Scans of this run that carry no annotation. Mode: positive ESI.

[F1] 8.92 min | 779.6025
# mass, I(rel)
103.0772, 0.04
126.0240, 0.05
156.0139, 0.05
157.1423, 0.05
184.0722, 0.21
197.9574, 0.05
270.1462, 0.04
319.2469, 0.05
339.2911, 0.05
341.3066, 0.97
342.3060, 0.31
355.3194, 0.05
381.2935, 0.08
420.1897, 0.05
421.2950, 1.00
422.2961, 0.34
423.2990, 0.05
439.3172, 0.07
457.2284, 0.05
480.2756, 0.08
761.5891, 0.08
762.6056, 0.04

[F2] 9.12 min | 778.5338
# mass, I(rel)
126.0237, 0.90
159.1207, 0.16
189.1292, 0.08
208.0685, 0.09
213.1621, 0.10
319.2445, 0.18
337.2532, 0.43
338.2646, 0.16
341.3066, 0.57
342.3098, 0.10
355.2627, 0.26
356.2650, 0.13
373.2786, 0.21
374.2819, 0.09
450.2990, 0.08
462.2717, 0.82
463.2752, 0.20
480.2340, 0.10
480.2819, 1.00
481.2849, 0.20
482.2784, 0.11
498.2938, 0.10

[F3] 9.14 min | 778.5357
# mass, I(rel)
126.0244, 1.00
161.1293, 0.05
175.1523, 0.09
184.0709, 0.05
199.1527, 0.06
208.0625, 0.06
300.1179, 0.05
309.2619, 0.05
319.2414, 0.11
337.2542, 0.32
338.2557, 0.07
341.3083, 0.23
342.3125, 0.10
355.2607, 0.21
373.2755, 0.08
450.2711, 0.05
462.2752, 0.51
463.2753, 0.19
480.2849, 0.56
481.2804, 0.14
498.2916, 0.06
499.2905, 0.09

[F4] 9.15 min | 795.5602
# mass, I(rel)
126.0226, 0.62
161.1345, 0.12
184.0752, 0.17
208.0618, 0.07
227.1780, 0.06
314.1459, 0.06
337.2516, 0.27
355.2588, 0.24
373.2771, 0.10
407.1999, 0.06
450.2744, 0.10
462.2132, 0.08
462.2690, 0.68
463.2175, 0.07
463.2649, 0.22
480.2061, 0.11
480.2807, 1.00
481.2830, 0.59
482.2789, 0.09
498.2979, 0.17
499.2839, 0.06
502.2603, 0.08

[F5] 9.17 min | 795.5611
# mass, I(rel)
126.0230, 0.69
127.0236, 0.08
128.0205, 0.05
129.0922, 0.07
147.1048, 0.07
184.0770, 0.16
191.1276, 0.06
209.1341, 0.07
222.0853, 0.06
248.0954, 0.06
337.2552, 0.44
338.2526, 0.07
355.2638, 0.13
373.2783, 0.12
462.2126, 0.05
462.2710, 0.74
463.2748, 0.34
464.2754, 0.06
480.2816, 1.00
481.2820, 0.23
482.2756, 0.13
498.2923, 0.10

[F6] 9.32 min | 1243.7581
# mass, I(rel)
138.0573, 0.01
186.0760, 0.04
204.0874, 0.19
205.0903, 0.04
222.0956, 0.01
366.0681, 0.01
366.1406, 1.00
367.1455, 0.18
368.1475, 0.02
528.1976, 0.02
536.5081, 0.02
537.5303, 0.01
1243.7579, 0.01

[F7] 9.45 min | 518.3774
# mass, I(rel)
112.9959, 0.06
114.0567, 0.06
126.0230, 0.08
130.1621, 0.07
147.1154, 0.15
161.1423, 0.06
181.0449, 0.06
184.0784, 0.08
192.0519, 0.05
207.0815, 0.05
244.1334, 0.05
305.1345, 0.33
306.1308, 0.10
307.1462, 0.07
361.1931, 1.00
362.1691, 0.07
362.2020, 0.17
417.2526, 0.25
418.2535, 0.06
518.3752, 0.08

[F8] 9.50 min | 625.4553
# mass, I(rel)
159.1183, 0.04
165.0921, 0.13
191.9559, 0.03
197.0573, 0.04
209.1550, 0.04
232.9192, 0.04
239.1127, 0.04
289.9442, 0.06
331.9515, 0.04
351.9587, 0.04
355.0776, 0.04
391.9776, 0.04
413.9845, 0.04
415.9734, 0.04
475.9905, 0.09
477.9885, 0.04
540.0100, 0.20
541.0097, 0.07
587.4226, 0.04
621.9552, 0.04
622.0338, 1.00
623.0381, 0.36

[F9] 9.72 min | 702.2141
# mass, I(rel)
149.0441, 0.09
167.0585, 0.10
223.0625, 0.38
225.0465, 0.21
281.0527, 0.11
285.0118, 0.17
297.0879, 0.13
299.0617, 0.63
300.0636, 0.16
303.0181, 0.09
341.0254, 0.15
355.0712, 1.00
356.0695, 0.28
357.0711, 0.21
359.0277, 0.40
360.0280, 0.15
371.1010, 0.21
372.1002, 0.19
373.0935, 0.12
429.0927, 0.20
430.0962, 0.08
524.5062, 0.13

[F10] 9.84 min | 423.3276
# mass, I(rel)
81.0725, 0.08
95.0848, 0.27
107.0862, 0.16
109.1072, 0.09
121.1043, 0.07
133.1016, 0.11
135.1183, 0.11
137.0957, 0.13
164.0812, 0.11
165.0904, 1.00
166.0902, 0.13
173.0775, 0.07
177.0923, 0.11
185.1306, 0.07
187.1224, 0.08
189.0952, 0.11
191.1056, 0.17
201.0886, 0.10
203.1066, 0.11
204.1051, 0.11
205.1231, 0.22
213.1646, 0.07

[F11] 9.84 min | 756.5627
# mass, I(rel)
118.0848, 0.03
120.0927, 0.03
175.1148, 0.03
184.0732, 0.50
338.2722, 0.03
405.3601, 0.03
616.4922, 0.04
756.5723, 1.00

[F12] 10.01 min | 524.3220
# mass, I(rel)
95.0862, 0.04
97.1037, 0.03
98.9856, 0.03
104.1002, 0.03
123.0590, 0.03
125.0012, 0.03
156.0378, 0.03
182.9079, 0.03
183.0505, 0.03
184.0744, 0.11
185.1341, 0.03
190.8964, 0.04
271.3202, 0.03
363.2787, 0.03
478.2641, 0.12
478.3186, 1.00
479.3150, 0.29
480.3251, 0.09
506.1526, 0.03
508.3208, 0.03
522.5849, 0.12
524.3182, 0.26

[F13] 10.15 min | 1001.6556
# mass, I(rel)
109.1061, 0.08
145.0507, 0.07
147.1182, 0.05
208.1834, 0.06
224.1289, 0.06
261.2241, 0.05
263.2359, 0.09
285.2186, 0.07
289.0013, 0.08
289.2877, 0.05
311.2323, 0.05
335.2574, 0.10
337.2763, 1.00
338.2768, 0.38
339.2805, 0.14
391.3379, 0.06
599.5060, 0.11
600.5054, 0.21
617.5239, 0.36
618.5225, 0.18

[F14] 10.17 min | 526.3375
# mass, I(rel)
75.0474, 0.03
97.1044, 0.03
108.0809, 0.03
136.0848, 0.03
170.0356, 0.03
173.0968, 0.03
249.1164, 0.03
250.2483, 0.05
264.2643, 0.03
269.2641, 0.03
479.3127, 0.04
480.3335, 1.00
481.3364, 0.43
482.3425, 0.12
508.3220, 0.04
509.3276, 0.04
523.6085, 0.04
526.3400, 0.20

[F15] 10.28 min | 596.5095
# mass, I(rel)
95.0857, 0.05
135.0821, 0.06
135.1143, 0.07
144.9395, 0.04
150.0985, 0.04
175.1500, 0.04
238.2542, 0.06
249.9710, 0.04
250.2535, 1.00
251.2569, 0.15
268.2616, 0.26
285.0859, 0.05
301.2076, 0.04
310.3144, 0.06
328.3435, 0.05
332.2072, 0.04
341.2959, 0.05
356.2247, 0.04
473.4803, 0.04
538.5416, 0.05

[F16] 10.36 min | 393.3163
# mass, I(rel)
141.0677, 0.09
143.0876, 0.09
155.0829, 0.08
159.0844, 0.07
169.1018, 0.09
173.0995, 0.08
181.1102, 0.07
184.1216, 0.08
187.1090, 0.07
197.1304, 0.16
198.1014, 0.07
209.1370, 0.09
211.1512, 0.13
213.1198, 0.07
223.1553, 0.11
224.1557, 0.11
226.1586, 0.08
235.1502, 0.09
253.1589, 0.32
267.1719, 0.07
268.1817, 1.00
269.1837, 0.25

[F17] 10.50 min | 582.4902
# mass, I(rel)
122.1091, 0.06
124.0884, 0.07
131.0877, 0.07
162.1429, 0.07
164.9184, 0.05
177.1324, 0.06
203.1930, 0.09
207.1036, 0.06
236.2122, 0.06
247.0343, 0.06
258.8845, 0.06
264.2615, 0.09
280.2706, 0.12
282.2830, 0.12
305.1665, 0.05
410.1190, 0.06
519.2668, 0.06
557.9874, 0.08
563.3595, 0.06
582.4825, 1.00

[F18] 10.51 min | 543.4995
# mass, I(rel)
82.0681, 0.09
97.1042, 0.03
133.1017, 0.04
230.9251, 0.04
235.0917, 0.04
251.1207, 0.04
252.2676, 0.11
262.2531, 0.38
263.2603, 0.04
264.2236, 0.04
264.2685, 1.00
265.2713, 0.16
282.2852, 0.11
283.2745, 0.11
284.2879, 0.04
525.4867, 0.05

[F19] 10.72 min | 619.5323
# mass, I(rel)
125.1028, 0.19
125.1351, 0.19
125.9918, 0.21
135.1153, 0.27
148.1289, 0.28
176.0667, 0.21
205.0572, 0.20
218.9427, 0.23
308.9261, 0.18
322.2446, 0.20
331.9621, 0.42
371.9676, 0.31
393.9744, 0.52
403.3829, 0.20
454.9919, 0.20
455.9933, 0.48
477.9859, 0.49
478.0303, 0.41
540.0108, 1.00
545.4765, 0.22
558.0259, 0.37
617.4971, 0.26

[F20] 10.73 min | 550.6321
# mass, I(rel)
80.0556, 0.07
105.0731, 0.06
142.9350, 0.05
145.0585, 0.07
175.0553, 0.07
193.0631, 0.08
208.8971, 0.06
218.9356, 0.09
238.2573, 0.13
250.2502, 0.33
251.2630, 0.10
265.2746, 0.06
268.2681, 0.11
279.1747, 0.07
435.2213, 0.06
550.6313, 1.00

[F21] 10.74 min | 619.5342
# mass, I(rel)
141.0938, 0.28
141.1617, 0.22
143.1241, 0.19
145.0998, 0.20
154.0740, 0.23
179.1450, 0.20
222.8842, 0.18
245.2236, 0.20
293.2446, 0.28
339.3019, 0.27
409.1706, 0.18
413.9822, 0.26
414.9755, 0.19
415.9847, 0.31
539.8676, 0.17
540.0125, 1.00
558.0203, 0.19
585.4156, 0.20
601.5182, 0.24

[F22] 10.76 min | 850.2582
# mass, I(rel)
167.0585, 0.20
223.0629, 0.25
225.0331, 0.09
239.0951, 0.12
281.0505, 0.10
285.0091, 0.16
297.0865, 0.19
299.0620, 0.28
301.0613, 0.07
355.0703, 1.00
356.0735, 0.29
357.0735, 0.23
359.0232, 0.37
360.0341, 0.15
371.1020, 0.91
372.1074, 0.24
429.0919, 0.33
430.0555, 0.08
430.1050, 0.09
431.0875, 0.12
445.1199, 0.26
784.5783, 0.08

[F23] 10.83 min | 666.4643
# mass, I(rel)
185.1140, 0.03
195.0068, 0.04
218.9326, 0.04
222.8877, 0.03
242.9356, 0.04
356.3642, 0.03
367.1730, 0.04
594.5294, 0.05
595.5233, 0.13
596.5104, 0.07
606.2980, 0.04
608.3645, 0.04
608.5090, 1.00
609.5112, 0.41
610.5210, 0.07

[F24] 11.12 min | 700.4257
# mass, I(rel)
117.0911, 0.05
176.0652, 0.06
216.9223, 0.05
300.0670, 0.06
359.0261, 0.07
376.0938, 0.05
505.5160, 0.06
584.5053, 1.00
585.4671, 0.06
585.5099, 0.19
586.5066, 0.05
587.5109, 0.06
645.3706, 0.14
646.3888, 0.10

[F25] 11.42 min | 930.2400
# mass, I(rel)
218.9246, 0.09
223.0604, 0.11
287.0074, 0.09
299.0634, 0.15
301.0524, 0.09
313.2823, 0.08
355.0699, 0.45
356.0770, 0.36
357.0784, 0.21
358.0686, 0.10
359.0304, 0.13
371.1029, 0.56
372.0993, 0.29
373.1053, 0.30
374.1026, 0.10
429.0899, 0.22
431.0931, 0.17
432.0844, 0.10
445.1200, 0.20
447.1215, 0.12
521.1476, 0.10
930.2351, 1.00

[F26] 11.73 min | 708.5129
# mass, I(rel)
232.9097, 0.05
327.0730, 0.05
439.2107, 0.05
440.2125, 0.07
495.2690, 0.62
496.2822, 0.10
551.3342, 1.00
552.3408, 0.18
553.3250, 0.06
605.8051, 0.06
607.3935, 0.74
608.3416, 0.08
608.4005, 0.37
609.4039, 0.19
639.4258, 0.09
639.5017, 0.32
640.5147, 0.17
641.5068, 0.13
663.4597, 0.74
664.4626, 0.43
665.4722, 0.06
705.5192, 0.05

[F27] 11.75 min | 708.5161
# mass, I(rel)
439.1376, 0.03
439.2057, 0.07
440.2069, 0.06
495.2050, 0.03
495.2667, 0.82
496.2696, 0.27
497.2709, 0.05
551.2498, 0.05
551.3319, 1.00
552.3369, 0.36
553.3345, 0.09
607.3958, 0.88
608.3969, 0.36
609.4119, 0.08
639.4205, 0.02
639.5029, 0.22
640.4940, 0.04
641.5203, 0.02
663.4583, 0.70
664.4652, 0.41
665.4673, 0.07
708.5240, 0.04

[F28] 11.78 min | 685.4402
# mass, I(rel)
496.2726, 0.01
685.4418, 1.00

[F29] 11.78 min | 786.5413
# mass, I(rel)
118.0910, 0.06
122.1008, 0.15
123.0836, 0.08
124.0900, 1.00
125.0837, 0.14
126.0980, 0.10
191.0298, 0.05
240.9637, 0.05
385.9069, 0.05
496.2862, 0.04
551.3279, 0.14
553.3458, 0.07
607.4023, 0.11
663.4503, 0.17
664.4594, 0.21

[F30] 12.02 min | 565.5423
# mass, I(rel)
218.9418, 0.04
233.1582, 0.03
252.2676, 0.21
253.2691, 0.11
260.8263, 0.05
264.2682, 1.00
265.2719, 0.20
266.2740, 0.05
282.2808, 0.24
283.2754, 0.10
333.2012, 0.04
562.5057, 0.08

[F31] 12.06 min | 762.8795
# mass, I(rel)
90.9780, 0.07
99.0788, 0.04
115.0771, 0.07
117.0908, 0.05
157.1099, 0.12
158.9647, 0.40
175.1318, 0.06
186.1285, 0.10
226.9514, 1.00
233.1794, 0.10
255.1642, 0.05
389.2555, 0.09
429.2925, 0.05
438.2690, 0.05
467.8005, 0.04
497.3271, 0.04
560.5120, 0.14
561.5011, 0.07
586.5097, 0.06
587.5260, 0.05
621.4270, 0.09
679.4767, 0.06

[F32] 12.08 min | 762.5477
# mass, I(rel)
99.0798, 0.06
101.0713, 0.10
117.0939, 0.13
158.9565, 0.10
175.1145, 0.06
175.1340, 0.10
186.1309, 0.05
226.9513, 1.00
233.1736, 0.19
251.1821, 0.06
291.2224, 0.08
342.2077, 0.05
367.2373, 0.06
429.2917, 0.06
467.3261, 0.06
505.3289, 0.06
506.3435, 0.05
560.5096, 0.40
561.5100, 0.12
586.5466, 0.05
679.4515, 0.06
737.5112, 0.06

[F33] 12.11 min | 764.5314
# mass, I(rel)
99.0879, 0.08
117.0924, 0.06
158.9647, 0.32
184.9832, 0.05
200.0693, 0.05
206.1472, 0.07
215.1458, 0.05
226.9005, 0.05
226.9513, 1.00
244.1660, 0.05
255.1588, 0.05
322.6917, 0.06
409.2802, 0.06
447.2846, 0.06
483.2646, 0.08
525.8469, 0.06
560.5051, 0.20
561.4193, 0.06
561.5096, 0.07
612.4055, 0.06
662.4714, 0.07
737.5148, 0.05

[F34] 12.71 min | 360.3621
# mass, I(rel)
91.0559, 1.00
92.0584, 0.04
193.2487, 0.04
268.2965, 0.65
269.2998, 0.10
358.3473, 0.04
360.3643, 0.18

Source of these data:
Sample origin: Mus musculus
MS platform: maXis
Material: jejunum
Treatment: vehicle gavage
Extract: methanol-water (7:3)
Health: healthy
Method: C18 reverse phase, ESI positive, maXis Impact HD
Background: antibiotic treated (ampicillin, vancomycin, neomycin, metronidazole)
Dataset: Antibiotic Mice All Tissue
Keywords: Antibiotics, Bile Acids, Mice tissue
Accession: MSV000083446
